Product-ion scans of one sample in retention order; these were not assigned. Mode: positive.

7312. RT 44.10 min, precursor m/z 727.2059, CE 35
Peak m/z = 271.176,595.385,565.357,709.415,272.150,550.380,594.534,430.280,433.143,705.810,681.876,683.640,301.091,665.613
I = 100,50,38,36,28,24,21,20,18,18,15,14,14,14

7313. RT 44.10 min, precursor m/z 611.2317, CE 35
Peak m/z = 593.254,580.307,592.280,539.151,480.053,464.203,449.088,333.060,581.335,556.896,286.933,521.223,481.194,463.207
I = 100,84,66,65,43,41,36,33,30,27,25,23,23,22

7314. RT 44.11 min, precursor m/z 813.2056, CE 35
Peak m/z = 519.251,651.292,271.114,795.323,681.192,433.237,663.278,645.375,565.137
I = 100,77,61,12,8,6,6,5,5

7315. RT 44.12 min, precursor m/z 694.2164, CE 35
Peak m/z = 461.230,479.110,443.092,247.150,393.060,289.054,273.120,339.204,230.972,213.073,425.076,357.085,271.024,677.411
I = 100,75,71,44,35,33,26,26,24,24,23,23,17,15

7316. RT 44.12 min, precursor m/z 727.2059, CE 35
Peak m/z = 271.104,565.248,709.434,433.210,710.531,272.203,595.230,679.132,715.985,500.209,301.213,580.160,640.061,551.416
I = 100,93,74,57,42,40,33,30,30,29,27,27,24,23

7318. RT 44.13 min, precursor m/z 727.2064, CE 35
Peak m/z = 271.087,565.286,433.334,594.351,595.214,711.929,597.371,272.204,715.199,682.255,341.318,549.632,550.413,403.738
I = 100,43,42,34,32,27,25,25,24,20,16,15,12,12

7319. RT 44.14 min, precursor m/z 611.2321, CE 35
Peak m/z = 593.296,539.217,480.126,481.177,287.092,592.352,333.073,358.173,580.130,495.262,575.235,435.348,567.275,561.158
I = 100,46,40,37,37,34,34,29,28,26,25,24,22,18

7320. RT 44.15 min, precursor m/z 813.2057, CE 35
Peak m/z = 519.193,651.331,271.145,795.375,403.228,663.415,681.154,433.178
I = 100,65,45,8,7,6,6,4

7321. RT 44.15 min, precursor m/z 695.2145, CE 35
Peak m/z = 461.140,443.192,247.188,479.038,339.157,393.031,289.156,425.155,357.200,205.137,230.992,212.957,273.126,271.159
I = 100,44,39,38,33,27,22,20,17,16,16,15,15,14

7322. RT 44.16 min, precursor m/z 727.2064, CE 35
Peak m/z = 565.220,271.218,709.663,301.237,595.822,433.182,595.214,463.096,596.462,697.211,625.424,575.535,532.552,272.304
I = 100,68,53,47,46,44,42,39,29,19,18,17,16,16

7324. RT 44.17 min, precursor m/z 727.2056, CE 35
Peak m/z = 271.030,595.279,565.198,683.411,272.200,433.222,682.347,709.443,301.095,594.422,593.560,550.481,691.396,549.613
I = 100,80,79,65,63,61,60,42,38,36,33,33,31,21

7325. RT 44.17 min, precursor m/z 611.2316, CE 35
Peak m/z = 593.360,580.229,592.211,539.219,357.209,358.113,463.091,333.088,480.050,345.103,567.235,317.150,327.158,546.366
I = 100,47,39,36,34,32,31,27,25,25,24,24,22,21

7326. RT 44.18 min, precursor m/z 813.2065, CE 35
Peak m/z = 519.259,651.380,271.147,795.132,663.256,681.280,650.772,645.385,403.093,433.016
I = 100,58,54,17,17,8,8,5,5,4

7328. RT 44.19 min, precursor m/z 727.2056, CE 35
Peak m/z = 709.529,595.180,565.269,271.043,301.025,433.135,597.342,596.223,710.396,551.371,463.126,642.109,699.695,272.243
I = 100,73,68,60,43,43,40,39,27,26,25,23,23,17

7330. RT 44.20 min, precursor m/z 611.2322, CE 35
Peak m/z = 593.338,357.205,333.153,449.154,592.683,539.303,480.195,565.548,546.341,574.853,339.253,340.330,481.263,463.226
I = 100,60,59,42,39,38,37,36,35,35,34,32,31,26

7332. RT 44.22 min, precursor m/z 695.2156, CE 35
Peak m/z = 461.150,479.019,443.175,271.132,393.042,289.166,247.181,339.198,357.080,677.500,425.206,676.800,231.077,205.151
I = 100,49,43,24,22,22,22,20,12,11,11,10,10,10

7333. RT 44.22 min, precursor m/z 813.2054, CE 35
Peak m/z = 519.284,271.173,651.264,795.324,663.308,645.227,403.021,681.261,313.184,627.320,565.277,650.644,787.513
I = 100,59,55,38,24,15,11,9,8,8,5,5,4

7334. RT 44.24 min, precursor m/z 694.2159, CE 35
Peak m/z = 461.189,479.160,443.153,247.193,339.109,674.995,289.127,248.997,393.081,230.962,424.953,649.521,658.895,273.215
I = 100,70,65,42,41,28,27,26,23,18,18,17,16,16

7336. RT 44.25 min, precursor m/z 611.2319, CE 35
Peak m/z = 358.157,593.367,481.128,463.107,592.641,539.285,521.232,359.305,357.149,449.361,580.273,340.314,567.243,480.245
I = 100,66,36,33,32,31,29,22,20,20,20,19,18,16

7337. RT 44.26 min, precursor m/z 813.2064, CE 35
Peak m/z = 519.155,271.074,795.298,651.289,663.291,681.429,794.434,645.307,565.355,680.774,313.318,777.135,403.312,433.223
I = 100,76,68,67,56,26,19,16,14,14,13,12,10,10

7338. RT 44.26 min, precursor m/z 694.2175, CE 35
Peak m/z = 461.090,271.213,443.271,479.071,247.071,289.110,339.057,393.130,425.071,273.131,231.104,677.330,357.114,428.792
I = 100,88,67,64,55,44,35,27,26,26,24,21,18,18

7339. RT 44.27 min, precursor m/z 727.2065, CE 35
Peak m/z = 594.663,271.143,595.459,708.422,301.169,551.512,682.598,683.393,272.098,564.869,497.947,550.383,463.173,667.179
I = 100,89,84,82,79,69,68,53,43,32,30,30,29,25

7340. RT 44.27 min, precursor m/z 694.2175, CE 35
Peak m/z = 461.198,247.097,443.297,675.357,230.970,289.314,357.093,532.368,271.140,661.045,213.045,273.035,427.356,545.764
I = 100,47,39,37,36,32,27,24,23,20,20,20,19,17

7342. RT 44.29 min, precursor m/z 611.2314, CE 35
Peak m/z = 593.307,357.170,358.192,580.555,359.188,592.432,539.389,538.745,339.205,601.642,577.016,571.523,488.677,340.219
I = 100,61,55,45,41,34,27,24,23,23,21,21,20,20

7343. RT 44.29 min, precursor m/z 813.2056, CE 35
Peak m/z = 271.145,519.278,651.398,795.267,663.170,645.318,650.761,681.387,776.985,627.174,800.155,759.232,680.724,403.302
I = 100,87,76,74,51,24,20,14,12,11,9,8,8,8

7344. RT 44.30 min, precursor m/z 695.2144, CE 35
Peak m/z = 271.127,461.086,479.123,443.123,247.162,231.090,667.422,339.174,519.166,289.181,393.021,676.640,213.079,375.046
I = 100,80,35,26,26,22,21,20,20,19,19,17,11,11

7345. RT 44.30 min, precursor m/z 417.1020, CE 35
Peak m/z = 169.084,399.211,235.058,210.978,277.166,381.246,151.039,193.110,398.302,363.147
I = 100,21,15,15,11,9,9,7,5,4

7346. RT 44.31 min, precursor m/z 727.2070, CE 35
Peak m/z = 271.104,272.170,595.197,433.196,301.311,463.236,708.602,551.274,593.914,273.029,628.328,565.275,667.050,671.041
I = 100,79,72,45,41,38,37,37,35,29,29,29,25,25

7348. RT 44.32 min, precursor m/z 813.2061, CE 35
Peak m/z = 519.197,651.217,271.078,795.408,663.255,645.457,681.344,777.565,794.649,564.985,707.480,776.666,713.919,501.491
I = 100,96,83,53,43,22,21,16,12,6,5,5,5,5

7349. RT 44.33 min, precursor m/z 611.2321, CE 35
Peak m/z = 358.108,357.196,593.188,579.188,463.361,592.083,340.246,539.205,307.199,339.192,435.332,566.473,580.314,449.424
I = 100,91,74,27,25,24,21,18,17,15,15,14,14,14

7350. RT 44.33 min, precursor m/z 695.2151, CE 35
Peak m/z = 271.081,461.136,479.008,443.124,289.252,339.027,425.192,393.131,519.119,677.396,231.093,667.461,247.121,205.110
I = 100,35,21,15,14,13,12,12,12,11,10,10,10,8

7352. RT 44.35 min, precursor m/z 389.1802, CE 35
Peak m/z = 371.193,209.078,353.195,226.991
I = 100,10,10,6

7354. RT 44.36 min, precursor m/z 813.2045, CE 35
Peak m/z = 651.240,519.256,271.090,795.203,663.267,433.257,645.307,681.438,777.215,403.308,727.510,565.216,313.158,680.276
I = 100,97,75,34,23,11,8,8,6,6,6,6,5,5

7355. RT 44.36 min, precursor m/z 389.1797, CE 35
Peak m/z = 371.212,209.051,353.259,191.120,227.226
I = 100,9,6,5,5

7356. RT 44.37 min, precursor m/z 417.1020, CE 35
Peak m/z = 169.027,399.195,211.133,235.128,277.186,151.053,193.167,381.257,398.336,408.023
I = 100,27,18,17,14,12,8,7,5,4

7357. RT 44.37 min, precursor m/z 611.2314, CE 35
Peak m/z = 358.144,357.144,593.375,592.457,549.326,340.271,312.316,567.271,545.377,359.221,487.275,481.228,522.231,463.366
I = 100,64,54,40,31,30,29,26,23,21,20,19,19,18

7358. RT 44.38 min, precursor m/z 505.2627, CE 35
Peak m/z = 487.297,343.232,373.362,443.275,439.784,496.344,461.366,432.487,313.145,289.236,473.170,489.046,408.857,469.554
I = 100,57,50,31,29,25,22,21,21,18,16,16,14,14

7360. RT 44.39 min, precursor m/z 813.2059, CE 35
Peak m/z = 519.171,651.195,271.081,795.250,663.292,433.016,475.290,681.326
I = 100,76,64,12,6,6,5,4

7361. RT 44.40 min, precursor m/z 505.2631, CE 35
Peak m/z = 487.376,343.121,373.299,289.140,469.228,261.300,325.179,496.237,439.826,429.184,461.362,375.122,401.236,307.074
I = 100,46,38,20,18,18,16,14,11,11,10,9,9,9

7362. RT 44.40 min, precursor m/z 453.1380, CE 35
Peak m/z = 435.409,231.150,407.423,409.156,443.236,417.242,331.268,150.895,376.992,387.269,379.411,323.251,207.077,313.035
I = 100,28,20,19,18,18,17,16,15,15,13,12,11,11

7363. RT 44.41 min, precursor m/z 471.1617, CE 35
Peak m/z = 341.232,313.070,453.310,452.676,327.257,409.124,309.292,435.463,169.064,427.331,305.371,385.211,407.364,223.216
I = 100,85,83,81,36,28,27,22,21,17,15,15,14,14

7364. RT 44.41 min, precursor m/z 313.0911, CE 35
Peak m/z = 150.998,295.126,169.025,183.136
I = 100,63,9,5

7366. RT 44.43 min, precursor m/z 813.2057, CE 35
Peak m/z = 519.277,651.348,271.116,433.214
I = 100,77,68,8

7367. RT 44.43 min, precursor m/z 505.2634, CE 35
Peak m/z = 487.382,307.015,496.305,430.926,469.315,343.049,289.312,486.696,373.376,290.216,461.261,351.281,429.137,484.557
I = 100,65,51,47,47,46,33,30,27,19,16,15,11,10

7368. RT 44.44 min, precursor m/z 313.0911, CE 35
Peak m/z = 150.996,295.110,169.052
I = 100,59,8

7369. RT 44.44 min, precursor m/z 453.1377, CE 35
Peak m/z = 435.179,434.527,313.127,409.336,398.942,231.114,207.194,416.446,330.940,417.285,323.238,290.167,253.055,271.185
I = 100,30,21,19,18,18,17,15,14,12,10,9,8,8

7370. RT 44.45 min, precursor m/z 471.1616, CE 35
Peak m/z = 452.522,341.156,453.456,313.130,435.313,385.125,427.353,407.265,327.262,462.413,314.019,323.176,309.004,169.107
I = 100,75,75,55,23,19,19,15,14,14,12,12,12,11

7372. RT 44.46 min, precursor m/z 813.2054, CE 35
Peak m/z = 519.201,651.292,271.117,433.126,565.286
I = 100,89,65,8,5

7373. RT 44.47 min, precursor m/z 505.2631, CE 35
Peak m/z = 487.363,343.291,307.055,289.300,261.298,469.464,373.096,211.234,475.403,496.062,387.276,228.993,384.690,473.392
I = 100,75,69,59,49,24,22,14,14,13,13,10,10,10

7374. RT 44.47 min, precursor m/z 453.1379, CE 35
Peak m/z = 435.255,434.526,417.191,313.145,231.085,443.346,399.174,416.347,444.367,388.960,207.128,289.153,168.950,331.196
I = 100,26,25,16,16,11,10,9,9,9,8,7,7,7

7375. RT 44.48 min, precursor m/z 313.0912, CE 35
Peak m/z = 151.005,295.092,169.039
I = 100,59,9

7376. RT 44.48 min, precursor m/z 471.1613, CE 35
Peak m/z = 312.955,453.249,452.491,341.261,462.272,427.297,385.137,223.234,327.274,435.196,405.425,169.183,291.241,309.282
I = 100,85,61,58,23,21,20,19,15,14,14,14,12,12

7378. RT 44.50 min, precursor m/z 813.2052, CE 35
Peak m/z = 519.226,651.255,271.101,433.257
I = 100,74,56,7

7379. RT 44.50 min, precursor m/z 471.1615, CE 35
Peak m/z = 453.157,312.953,341.186,452.143,385.266,434.733,223.197,426.989,309.295,314.000,435.466,169.144,327.249,462.450
I = 100,90,39,38,25,20,18,16,16,14,12,11,10,10

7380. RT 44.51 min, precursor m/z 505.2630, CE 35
Peak m/z = 487.320,289.191,307.063,343.211,469.300,261.155,262.296,440.828,433.270,496.226,385.232,306.273,445.390,251.197
I = 100,87,82,59,33,32,25,19,17,16,15,14,13,12

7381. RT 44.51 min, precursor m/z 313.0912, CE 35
Peak m/z = 150.993,295.076,169.096
I = 100,57,9

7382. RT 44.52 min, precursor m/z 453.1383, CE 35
Peak m/z = 435.258,434.398,231.211,313.091,409.224,207.061,398.773,443.361,151.033,416.474,169.166,289.298,323.132,249.152
I = 100,40,30,29,23,21,17,14,13,13,12,12,12,12

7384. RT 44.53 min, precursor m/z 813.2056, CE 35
Peak m/z = 519.207,651.266,271.102,433.251
I = 100,72,54,6

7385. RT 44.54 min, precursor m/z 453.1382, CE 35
Peak m/z = 435.322,398.758,434.243,312.804,417.190,231.110,150.999,249.227,253.093,245.073,372.265,409.122,290.361,270.879
I = 100,35,31,31,30,24,24,21,20,14,14,13,13,12

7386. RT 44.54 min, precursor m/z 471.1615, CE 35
Peak m/z = 312.958,453.348,385.237,341.299,305.095,427.311,435.449,223.248,462.355,439.176,461.470,377.218,323.077,426.349
I = 100,88,29,25,21,20,18,16,14,12,11,10,10,10

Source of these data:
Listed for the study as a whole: Petroselinum crispum, blank sample
Instrument: LTQ-FT (Thermo Fisher Scientific)
Sample: organism: Petroselinum crispum; tissue: root; treatment: cultivation shelf grown, 15N labeled; cultivar: Paramount
Data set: LC-MS analysis of parsley
Accession: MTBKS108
